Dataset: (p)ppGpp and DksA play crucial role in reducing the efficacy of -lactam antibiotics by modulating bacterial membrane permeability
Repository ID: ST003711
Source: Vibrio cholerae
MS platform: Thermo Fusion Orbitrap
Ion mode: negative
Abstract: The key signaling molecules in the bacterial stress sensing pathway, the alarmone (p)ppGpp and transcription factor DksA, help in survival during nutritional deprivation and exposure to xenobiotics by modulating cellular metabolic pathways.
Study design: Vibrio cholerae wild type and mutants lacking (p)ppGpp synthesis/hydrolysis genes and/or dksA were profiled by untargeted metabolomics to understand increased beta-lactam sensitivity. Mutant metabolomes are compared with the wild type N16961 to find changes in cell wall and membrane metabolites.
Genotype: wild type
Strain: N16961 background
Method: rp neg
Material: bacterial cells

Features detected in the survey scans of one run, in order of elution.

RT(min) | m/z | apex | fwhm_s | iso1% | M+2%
9.12 | 404.9806 | 2.4e4 | 48 | - | -
9.12 | 342.9836 | 2.3e4 | 30 | - | -
9.12 | 401.0418 | 2.3e4 | 43 | - | -
9.12 | 214.9937 | 2.2e4 | 9 | - | -
9.12 | 92.9278 | 1.6e4 | 158 | - | -
9.12 | 578.8692 | 1.3e4 | 50 | - | -
9.12 | 445.0317 | 1.3e4 | 52 | - | -
9.12 | 446.9914 | 8.8e3 | 32 | - | -
9.15 | 258.9812 | 3.1e4 | 32 | - | -
9.15 | 339.0048 | 2.1e4 | 43 | - | -
9.15 | 398.9900 | 2.0e4 | 55 | - | -
9.15 | 316.9868 | 1.9e4 | 60 | - | -
9.15 | 292.9827 | 1.8e4 | 25 | - | -
9.15 | 299.0123 | 1.7e4 | 37 | - | -
9.15 | 375.0258 | 1.7e4 | 32 | - | -
9.15 | 359.0128 | 1.7e4 | 39 | - | -
9.15 | 385.0309 | 1.6e4 | 41 | - | -
9.15 | 463.0385 | 1.6e4 | 45 | - | -
9.15 | 313.0102 | 1.5e4 | 50 | - | -
9.15 | 91.0139 | 1.4e4 | 43 | - | -
9.15 | 504.8647 | 1.3e4 | 66 | - | -
9.15 | 413.0418 | 1.2e4 | 41 | - | -
9.15 | 537.0005 | 1.2e4 | 25 | - | -
9.15 | 325.9065 | 1.1e4 | 62 | - | -
9.15 | 561.0004 | 9.8e3 | 21 | - | -
9.18 | 365.0041 | 2.9e4 | 66 | - | -
9.18 | 399.0261 | 2.3e4 | 53 | - | -
9.18 | 480.9925 | 2.2e4 | 71 | - | -
9.18 | 403.0212 | 2.0e4 | 62 | - | -
9.18 | 321.0141 | 1.6e4 | 39 | - | -
9.18 | 416.9806 | 1.4e4 | 23 | - | -
9.21 | 339.0247 | 1.5e4 | 27 | - | -
9.21 | 444.9732 | 1.2e4 | 9 | - | -
9.24 | 296.9778 | 2.8e4 | 12 | - | -
9.24 | 321.2107 | 2.5e4 | 25 | - | -
9.24 | 372.9743 | 1.6e4 | 25 | - | -
9.24 | 427.0210 | 1.6e4 | 50 | - | -
9.24 | 484.9883 | 1.4e4 | 39 | - | -
9.24 | 178.9937 | 1.4e4 | 25 | - | -
9.26 | 393.0163 | 2.9e4 | 41 | - | -
9.26 | 357.0153 | 2.8e4 | 34 | - | -
9.26 | 463.0020 | 2.7e4 | 68 | - | -
9.26 | 312.9920 | 1.9e4 | 25 | - | -
9.26 | 379.0197 | 1.9e4 | 37 | - | -
9.26 | 479.0335 | 1.9e4 | 48 | - | -
9.26 | 465.0542 | 1.6e4 | 32 | - | -
9.26 | 609.0380 | 1.5e4 | 23 | - | -
9.26 | 477.0378 | 1.3e4 | 48 | - | -
9.29 | 397.0104 | 3.1e4 | 46 | - | -
9.29 | 529.0300 | 2.2e4 | 55 | - | -
9.29 | 366.9837 | 1.8e4 | 62 | - | -
9.29 | 435.0271 | 1.7e4 | 53 | - | -
9.29 | 330.9825 | 1.7e4 | 37 | - | -
9.29 | 411.0260 | 1.5e4 | 39 | - | -
9.29 | 495.0448 | 1.4e4 | 27 | - | -
9.29 | 601.0130 | 1.2e4 | 18 | - | -
9.29 | 334.9774 | 1.2e4 | 50 | - | -
9.29 | 443.0319 | 1.2e4 | 20 | - | -
9.32 | 302.9874 | 3.6e4 | 53 | - | -
9.32 | 411.0070 | 3.3e4 | 43 | - | -
9.32 | 547.0207 | 3.2e4 | 59 | - | -
9.32 | 439.0013 | 2.9e4 | 62 | - | -
9.32 | 363.0056 | 2.9e4 | 25 | - | -
9.32 | 481.0291 | 2.8e4 | 50 | - | -
9.32 | 497.0241 | 2.7e4 | 57 | - | -
9.32 | 595.0218 | 1.9e4 | 73 | - | -
9.32 | 345.0147 | 1.9e4 | 32 | - | -
9.32 | 369.0154 | 1.9e4 | 30 | - | -
9.32 | 349.0088 | 1.8e4 | 36 | - | -
9.32 | 461.0228 | 1.8e4 | 52 | - | -
9.32 | 511.0397 | 1.8e4 | 37 | - | -
9.32 | 425.0227 | 1.8e4 | 39 | - | -
9.32 | 577.0312 | 1.6e4 | 66 | - | -
9.32 | 449.0429 | 1.3e4 | 12 | - | -
9.32 | 527.0347 | 1.2e4 | 43 | - | -
9.32 | 363.0246 | 1.0e4 | 11 | - | -
9.35 | 317.0028 | 3.0e4 | 55 | - | -
9.35 | 533.0417 | 3.0e4 | 46 | - | -
9.35 | 394.9945 | 2.9e4 | 43 | - | -
9.35 | 290.9874 | 2.8e4 | 48 | - | -
9.35 | 483.0448 | 2.7e4 | 46 | - | -
9.35 | 453.0175 | 2.6e4 | 57 | - | -
9.35 | 377.0039 | 2.4e4 | 46 | - | -
9.35 | 366.9995 | 2.4e4 | 46 | - | -
9.35 | 381.0152 | 2.4e4 | 39 | - | -
9.35 | 443.0133 | 2.3e4 | 46 | - | -
9.35 | 431.0323 | 2.2e4 | 48 | - | -
9.35 | 515.0510 | 2.0e4 | 43 | - | -
9.35 | 448.9862 | 2.0e4 | 71 | - | -
9.35 | 457.0291 | 2.0e4 | 43 | - | -
9.35 | 255.9220 | 1.6e4 | 137 | - | -
9.35 | 308.9779 | 1.4e4 | 9 | - | -
9.35 | 328.9839 | 1.4e4 | 7 | - | -
9.38 | 392.9805 | 2.8e4 | 30 | - | -
9.38 | 463.1612 | 2.6e4 | 29 | - | -
9.38 | 486.9838 | 2.1e4 | 55 | - | -
9.38 | 493.0294 | 1.8e4 | 43 | - | -
9.38 | 441.0164 | 1.7e4 | 43 | - | -
9.38 | 467.0333 | 1.7e4 | 46 | - | -
9.38 | 593.0426 | 1.6e4 | 37 | - | -
9.38 | 391.0201 | 1.5e4 | 25 | - | -
9.38 | 383.0151 | 1.5e4 | 9 | - | -
9.38 | 421.0284 | 1.5e4 | 30 | - | -
9.38 | 459.0276 | 1.4e4 | 37 | - | -
9.38 | 298.9761 | 1.2e4 | 14 | - | -
9.38 | 377.0215 | 1.2e4 | 9 | - | -
9.41 | 356.9957 | 2.9e4 | 36 | - | -
9.41 | 364.9849 | 2.8e4 | 21 | - | -
9.41 | 362.9878 | 2.2e4 | 48 | - | -
9.44 | 424.9862 | 2.1e4 | 54 | - | -
9.44 | 454.9776 | 1.6e4 | 27 | - | -
9.44 | 342.9794 | 1.4e4 | 7 | - | -
9.47 | 330.9994 | 2.8e4 | 23 | - | -
9.47 | 406.9762 | 2.2e4 | 41 | - | -
9.50 | 400.9854 | 3.1e4 | 48 | - | -
9.50 | 401.0215 | 2.1e4 | 34 | - | -
9.50 | 170.9442 | 1.7e4 | 102 | - | -
9.53 | 475.0195 | 3.1e4 | 43 | - | -
9.53 | 479.0136 | 3.0e4 | 52 | - | -
9.53 | 368.9792 | 2.9e4 | 43 | - | -
9.53 | 384.9901 | 2.7e4 | 39 | - | -
9.53 | 513.0353 | 2.4e4 | 46 | - | -
9.53 | 429.0166 | 2.4e4 | 55 | - | -
9.53 | 421.0107 | 2.3e4 | 25 | - | -
9.53 | 495.0273 | 1.9e4 | 87 | - | -
9.53 | 401.0045 | 1.9e4 | 20 | - | -
9.56 | 497.0044 | 3.4e4 | 48 | - | -
9.56 | 531.0260 | 3.3e4 | 52 | - | -
9.56 | 615.0448 | 3.3e4 | 41 | - | -
9.56 | 647.0147 | 3.1e4 | 45 | - | -
9.56 | 439.0188 | 3.0e4 | 27 | - | -
9.56 | 565.0478 | 3.0e4 | 43 | - | -
9.56 | 579.0271 | 2.9e4 | 54 | - | -
9.56 | 387.0058 | 2.9e4 | 36 | - | -
9.56 | 471.0081 | 2.8e4 | 54 | - | -
9.56 | 456.9914 | 2.7e4 | 57 | - | -
9.56 | 511.0199 | 2.7e4 | 46 | - | -
9.56 | 412.9853 | 2.6e4 | 45 | - | -
9.56 | 446.9879 | 2.5e4 | 36 | - | -
9.56 | 485.0240 | 2.5e4 | 52 | - | -
9.56 | 611.0333 | 2.4e4 | 48 | - | -
9.56 | 597.0541 | 2.4e4 | 46 | - | -
9.56 | 438.9826 | 2.3e4 | 46 | - | -
9.56 | 661.0303 | 2.3e4 | 37 | - | -
9.56 | 477.0170 | 2.2e4 | 66 | - | -
9.56 | 459.0072 | 2.2e4 | 48 | - | -
9.56 | 409.0104 | 2.1e4 | 45 | - | -
9.56 | 641.0238 | 1.9e4 | 39 | - | -
9.56 | 567.0269 | 1.8e4 | 50 | - | -
9.56 | 541.0300 | 1.8e4 | 50 | - | -
9.56 | 413.0215 | 1.7e4 | 23 | - | -
9.56 | 543.0458 | 1.7e4 | 30 | - | -
9.56 | 433.0279 | 1.6e4 | 20 | - | -
9.56 | 627.0284 | 1.6e4 | 30 | - | -
9.56 | 663.0088 | 1.5e4 | 59 | - | -
9.56 | 489.0353 | 1.5e4 | 23 | - | -
9.59 | 399.0058 | 3.5e4 | 36 | - | -
9.59 | 428.9973 | 3.5e4 | 45 | - | -
9.59 | 380.9962 | 3.2e4 | 23 | - | -
9.59 | 521.0050 | 3.2e4 | 55 | - | -
9.59 | 665.0416 | 3.1e4 | 34 | - | -
9.59 | 461.0040 | 3.1e4 | 45 | - | -
9.59 | 600.9928 | 2.9e4 | 41 | - | -
9.59 | 663.0263 | 2.8e4 | 37 | - | -
9.59 | 444.9916 | 2.7e4 | 48 | - | -
9.59 | 407.0141 | 2.6e4 | 46 | - | -
9.59 | 679.0210 | 2.6e4 | 34 | - | -
9.59 | 647.0508 | 2.5e4 | 32 | - | -
9.59 | 527.0140 | 2.3e4 | 61 | - | -
9.59 | 491.0135 | 2.3e4 | 46 | - | -
9.59 | 547.0574 | 2.2e4 | 36 | - | -
9.59 | 395.0134 | 2.1e4 | 64 | - | -
9.59 | 613.0122 | 2.0e4 | 73 | - | -
9.59 | 631.0027 | 1.6e4 | 66 | - | -
9.59 | 525.0355 | 1.5e4 | 39 | - | -
9.59 | 644.9999 | 1.5e4 | 32 | - | -
9.59 | 96.9694 | 1.4e4 | 12 | - | -
9.59 | 418.9762 | 1.3e4 | 30 | - | -
9.59 | 380.9793 | 1.2e4 | 14 | - | -
9.62 | 493.0102 | 3.4e4 | 41 | - | -
9.62 | 550.9958 | 3.4e4 | 54 | - | -
9.62 | 488.9984 | 3.4e4 | 48 | - | -
9.62 | 449.0049 | 3.4e4 | 94 | - | -
9.62 | 563.0323 | 3.3e4 | 41 | - | -
9.62 | 449.1501 | 2.9e4 | 11 | - | -
9.62 | 451.0187 | 2.8e4 | 36 | - | -
9.62 | 476.9796 | 2.8e4 | 32 | - | -
9.62 | 577.0114 | 2.8e4 | 50 | - | -
9.62 | 427.0009 | 2.5e4 | 46 | - | -
9.62 | 559.0207 | 2.5e4 | 48 | - | -
9.62 | 545.0416 | 2.4e4 | 43 | - | -
9.62 | 425.0044 | 2.3e4 | 61 | - | -
9.62 | 535.0206 | 2.3e4 | 61 | - | -
9.62 | 507.0259 | 2.1e4 | 45 | - | -
9.62 | 643.0395 | 2.1e4 | 41 | - | -
9.62 | 679.0567 | 2.0e4 | 30 | - | -
9.62 | 629.0602 | 2.0e4 | 20 | - | -
9.62 | 336.9731 | 1.9e4 | 18 | - | -
9.62 | 617.0239 | 1.9e4 | 46 | - | -
9.62 | 471.0248 | 1.9e4 | 23 | - | -
